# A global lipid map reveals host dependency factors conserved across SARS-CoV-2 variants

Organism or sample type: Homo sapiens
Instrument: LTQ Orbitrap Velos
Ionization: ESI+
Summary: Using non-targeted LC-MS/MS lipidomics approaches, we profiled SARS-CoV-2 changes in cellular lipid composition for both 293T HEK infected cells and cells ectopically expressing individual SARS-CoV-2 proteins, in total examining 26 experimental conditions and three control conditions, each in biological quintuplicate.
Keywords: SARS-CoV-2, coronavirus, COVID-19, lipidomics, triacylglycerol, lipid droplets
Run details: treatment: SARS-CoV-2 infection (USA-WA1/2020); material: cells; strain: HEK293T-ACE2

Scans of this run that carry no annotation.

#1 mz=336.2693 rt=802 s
335.1736/1%
335.2571/15%
335.3420/2%
336.0880/1%
336.1747/2%
336.2084/1%
336.2373/2%
336.2695/100%
336.3299/1%

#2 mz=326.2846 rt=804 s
325.1802/1%
325.2728/21%
326.1034/1%
326.1915/5%
326.2849/100%
326.3159/1%
326.3337/2%
326.3785/23%

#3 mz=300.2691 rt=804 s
299.1658/2%
299.2571/10%
300.0900/2%
300.1446/26%
300.1751/10%
300.2692/100%
300.2934/1%
300.3193/1%
300.3304/1%

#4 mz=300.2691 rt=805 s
58.0754/3%
96.0904/9%
105.9531/2%
117.1135/3%
120.0855/9%
124.0820/3%
145.1600/4%
147.1111/5%
148.0688/2%
159.0558/7%
160.1264/8%
171.1359/7%
173.0883/3%
181.1644/8%
185.1144/5%
188.1294/3%
195.2028/4%
206.2499/3%
222.2492/4%
240.0992/13%
241.1584/8%
244.2405/5%
254.2804/14%
255.0796/6%
258.2029/4%
259.0409/8%
262.1736/7%
265.1614/3%
268.2436/7%
270.0039/3%
281.3312/5%
282.2138/61%
283.2399/100%
284.3045/3%
290.8327/5%
292.0299/5%

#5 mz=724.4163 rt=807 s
315.1205/3%
343.1708/30%
393.2627/4%
419.1957/100%
419.8200/4%
447.3176/5%
495.2057/14%
497.2592/5%
523.2883/24%
525.2675/7%
601.3309/29%
706.6511/7%
707.3975/6%

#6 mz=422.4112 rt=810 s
120.1268/83%
197.7840/81%
207.1716/83%
212.1353/74%
258.9768/84%
263.9988/84%
279.3319/77%
322.1806/83%
342.0331/93%
349.9913/88%
364.3622/92%
405.2519/100%

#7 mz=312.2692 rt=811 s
73.0622/6%
82.1057/8%
93.1003/12%
102.1323/5%
111.0578/7%
114.0691/16%
120.0995/18%
128.0604/9%
136.0133/22%
137.0545/9%
137.9259/32%
149.1886/35%
174.0490/28%
182.0775/6%
183.0871/19%
185.1472/52%
188.2029/9%
193.1312/31%
195.1035/5%
196.2261/9%
205.1811/7%
212.2292/12%
213.2165/7%
214.1587/20%
215.2587/11%
229.2780/15%
242.2642/10%
247.2644/45%
252.9781/12%
259.2141/8%
265.1808/19%
269.3029/13%
270.2567/24%
276.3379/10%
294.2255/100%
295.2032/56%

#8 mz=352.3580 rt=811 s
270.2802/21%
352.3583/100%

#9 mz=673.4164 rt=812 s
177.1099/3%
184.0538/5%
227.0977/3%
291.0847/2%
308.2289/4%
335.2799/3%
353.2953/3%
365.3421/9%
366.3283/3%
367.2749/3%
387.3267/4%
460.9314/3%
495.4125/100%
506.2887/5%
507.1239/2%
517.4135/2%
530.4127/2%
568.7210/6%
579.3897/2%
600.5819/3%
615.3898/7%
629.4651/2%
655.0038/7%
655.6733/21%
656.6641/3%

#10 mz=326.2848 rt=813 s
325.1815/1%
325.2735/18%
325.3295/5%
326.1924/5%
326.2852/100%
326.3156/1%
326.3343/2%
326.3790/20%

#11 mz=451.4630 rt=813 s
131.0854/62%
218.9725/54%
285.2454/100%
368.2359/78%
440.3336/54%

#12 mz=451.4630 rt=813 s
143.0770/10%
145.1027/12%
165.1723/9%
169.0510/24%
183.1336/12%
239.1305/13%
249.2792/16%
255.2010/14%
283.0834/10%
284.2968/39%
285.2622/21%
295.1176/9%
297.1302/10%
299.0677/14%
309.1029/16%
310.3096/23%
315.1791/14%
321.2975/12%
325.2128/14%
327.3310/37%
339.0546/19%
347.2803/9%
355.2605/11%
365.4131/9%
367.2631/9%
369.3843/26%
381.2177/29%
393.3222/43%
395.1708/18%
401.2462/14%
409.1228/11%
415.3921/15%
417.4922/11%
420.4125/16%
433.2266/100%
434.2050/18%

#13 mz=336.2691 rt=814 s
335.2570/15%
335.3425/8%
336.0887/1%
336.1758/2%
336.2694/100%
336.3328/1%
336.3448/2%

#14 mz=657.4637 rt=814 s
233.2135/9%
331.3688/12%
333.2416/12%
335.3304/100%
349.3263/25%
350.3342/7%
351.3600/7%
355.3256/9%
375.1993/7%
409.3010/10%
490.3375/21%
563.3904/10%
570.5488/10%
581.5577/9%
597.5267/19%
598.3824/80%
599.4499/19%
609.7880/9%
629.6023/8%
638.6683/13%
639.5258/42%
640.4542/8%

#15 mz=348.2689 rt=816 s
347.2568/11%
348.0915/1%
348.1886/1%
348.2691/100%
348.3223/2%
348.3573/1%

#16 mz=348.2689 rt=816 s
81.0933/7%
82.0817/11%
110.1474/31%
184.2291/10%
206.1822/8%
210.2138/17%
212.0950/14%
222.1533/12%
224.2663/65%
225.1256/10%
230.2422/7%
233.2321/13%
238.2326/31%
247.2191/6%
248.2339/19%
250.1721/23%
251.1901/16%
252.2175/55%
253.9475/12%
264.3241/35%
266.2448/42%
271.3271/7%
277.2599/16%
278.2464/77%
288.1440/9%
290.0636/16%
292.1468/100%
302.1547/7%
305.6878/13%
306.3497/59%
313.1337/10%
315.1503/7%
330.2686/60%
331.2978/100%
332.3547/7%
341.8554/9%

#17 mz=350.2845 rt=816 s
171.1205/7%
218.1576/1%
350.2849/100%

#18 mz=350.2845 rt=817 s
115.0815/3%
143.1168/6%
144.1771/6%
171.0844/100%
218.1184/95%
226.2356/2%
254.0621/3%
290.0514/3%
294.2264/3%
308.2164/4%
332.3342/4%
333.1921/5%
350.2870/3%

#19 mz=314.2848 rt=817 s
313.1835/1%
313.2739/18%
313.3303/12%
313.3637/1%
314.0148/1%
314.1015/1%
314.1931/7%
314.2854/100%
314.3203/1%
314.3315/3%
314.3527/1%
314.3678/1%

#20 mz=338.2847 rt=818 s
256.2643/5%
338.2852/100%

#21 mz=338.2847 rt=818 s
83.1165/3%
135.1170/3%
156.1240/3%
198.2044/4%
212.2057/2%
240.2270/4%
256.2492/100%
303.1164/16%
319.2390/2%
320.2539/7%
321.2945/22%

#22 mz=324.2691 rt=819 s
81.0961/4%
109.0675/4%
123.0497/5%
145.1333/8%
152.0698/4%
153.1515/12%
163.1937/5%
171.0856/15%
179.1150/6%
183.0233/7%
197.0790/13%
200.1733/24%
201.9649/5%
203.1371/4%
211.0181/9%
212.2602/6%
213.1712/6%
237.2532/7%
240.1782/9%
242.1992/16%
246.0842/5%
248.1970/6%
253.1442/21%
255.1772/7%
259.1176/11%
264.1744/9%
268.1694/20%
270.1949/7%
278.2788/6%
279.1396/4%
281.1243/9%
282.2636/16%
288.2683/8%
294.0965/6%
306.2795/64%
307.2708/100%

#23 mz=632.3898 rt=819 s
130.9583/26%
147.0239/4%
184.0381/3%
193.1113/2%
197.0414/6%
207.0366/13%
209.0546/34%
223.0497/3%
225.0485/16%
235.1684/25%
251.0637/13%
301.0790/10%
307.2688/29%
308.2480/22%
309.2993/5%
311.1689/6%
313.1269/49%
327.2182/3%
329.1299/19%
335.2650/8%
351.3242/4%
352.3073/2%
405.2195/12%
433.3388/5%
450.1513/2%
462.3686/2%
465.4445/2%
491.5060/3%
509.2771/32%
537.4027/2%
589.3760/3%
613.5905/100%
614.5959/32%

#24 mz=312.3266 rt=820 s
81.1051/13%
97.0617/11%
115.9897/15%
122.0824/25%
123.1334/11%
131.1043/6%
164.1463/31%
179.1911/31%
198.9807/18%
215.1830/4%
228.1225/29%
255.2606/33%
276.0432/3%
284.2377/16%
294.2194/100%
295.2216/67%

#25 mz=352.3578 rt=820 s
270.2802/8%
352.3582/100%

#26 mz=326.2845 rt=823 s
325.1792/1%
325.2738/15%
325.3118/4%
326.1039/1%
326.1915/4%
326.2277/1%
326.2523/2%
326.2849/100%
326.3438/5%
326.3772/18%

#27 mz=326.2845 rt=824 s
97.1287/2%
120.8439/11%
135.1614/25%
137.1654/4%
153.1246/15%
154.0913/8%
183.2149/37%
185.2151/16%
194.2051/5%
199.1352/6%
202.1411/26%
205.1321/3%
212.0981/4%
214.2191/3%
216.1104/8%
228.1146/8%
239.1830/9%
252.2411/14%
269.0184/16%
281.2721/18%
290.2989/17%
291.1696/4%
292.2044/3%
298.1761/8%
308.3542/100%
309.2645/75%

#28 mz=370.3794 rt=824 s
130.9270/78%
150.8949/81%
158.9646/86%
170.0578/81%
198.1305/83%
225.7789/79%
250.3127/83%
259.1807/80%
312.3228/91%
314.1911/100%
352.3518/84%

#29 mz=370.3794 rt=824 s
97.1229/17%
119.0406/11%
148.1774/10%
159.0883/9%
161.1051/11%
167.9375/14%
175.1020/9%
181.0941/23%
182.1473/10%
209.1833/8%
226.1746/26%
227.0685/51%
231.2585/15%
236.1933/8%
246.2305/21%
258.2323/29%
261.1981/9%
267.1786/11%
274.1680/24%
276.9272/26%
282.2021/10%
288.1465/29%
289.6940/11%
299.1246/11%
300.2118/31%
310.3651/34%
314.3012/53%
322.3239/11%
323.1578/12%
327.2776/9%
328.0718/10%
335.4075/14%
342.3703/15%
350.4295/8%
352.2049/100%
353.2668/87%

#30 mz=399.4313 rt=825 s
199.0221/10%
233.1713/3%
247.1566/4%
251.0647/2%
255.1932/6%
259.1957/6%
261.2055/2%
273.2515/3%
293.2368/3%
299.1696/100%
299.9328/2%
301.3159/2%
311.2410/3%
315.1180/3%
316.2696/3%
329.2235/17%
337.3854/5%
339.2509/3%
340.8820/3%
357.2082/2%
367.2885/3%
371.3190/3%
381.3593/18%
382.3526/5%

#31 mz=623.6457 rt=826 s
312.2869/100%
313.1540/4%
369.3582/3%
456.3423/13%
457.4072/2%
565.3452/3%
605.5182/51%
606.5502/4%

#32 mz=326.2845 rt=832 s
325.1815/1%
325.2732/13%
325.3086/2%
326.1922/4%
326.2846/100%
326.3149/1%
326.3337/3%
326.3779/18%

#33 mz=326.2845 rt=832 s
120.0825/11%
125.0597/12%
140.1066/6%
143.0818/25%
149.1680/12%
154.1149/10%
158.9873/11%
160.1770/18%
165.1489/24%
183.0148/19%
184.1099/22%
185.2156/13%
187.0938/12%
188.0633/10%
194.1021/6%
198.0011/7%
202.1953/23%
207.0988/15%
214.1336/14%
228.0687/6%
233.0838/14%
244.1865/32%
267.3146/27%
268.3292/7%
269.1128/10%
270.3025/63%
275.3330/6%
283.2620/9%
284.1681/26%
291.2503/30%
294.2145/14%
308.2267/100%
309.1521/52%
310.9233/68%
315.8825/36%
318.3644/8%

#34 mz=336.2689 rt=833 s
335.1656/1%
335.2569/14%
335.3425/5%
336.0849/1%
336.1761/3%
336.2691/100%
336.2968/1%
336.3283/2%
336.3491/1%

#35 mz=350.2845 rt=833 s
133.1043/1%
171.1205/6%
350.2850/100%

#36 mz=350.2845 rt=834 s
86.1227/3%
112.1076/2%
115.0557/5%
143.0674/9%
144.1250/4%
171.0754/100%
189.2010/3%
198.1954/5%
218.0680/99%
224.1928/2%
240.2094/3%
247.1355/2%
251.1948/2%
254.2463/3%
266.2253/3%
306.1846/2%
308.2583/4%
315.3562/2%
332.3105/8%
333.1877/7%
335.3983/3%

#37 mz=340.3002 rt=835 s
257.2676/1%
340.3004/100%

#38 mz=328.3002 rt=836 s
327.1956/1%
327.2884/57%
327.3460/1%
327.3818/9%
328.0835/1%
328.1151/1%
328.1762/2%
328.2065/17%
328.3003/100%
328.3571/1%
328.3732/1%

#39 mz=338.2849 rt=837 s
256.2645/1%
303.3051/1%
321.3162/1%
338.2853/100%

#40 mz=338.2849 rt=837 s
95.1240/3%
97.1331/2%
123.1373/6%
125.1382/3%
128.0273/2%
142.1745/7%
149.0399/7%
156.1238/2%
163.1681/6%
170.1852/5%
177.2171/4%
184.2176/4%
185.2047/2%
191.1316/2%
195.1844/2%
198.2144/10%
205.1808/3%
212.1815/9%
219.1652/3%
226.2177/6%
237.1131/3%
240.0901/7%
252.2788/2%
254.1969/9%
256.2556/60%
293.2216/2%
303.2351/61%
321.2256/100%
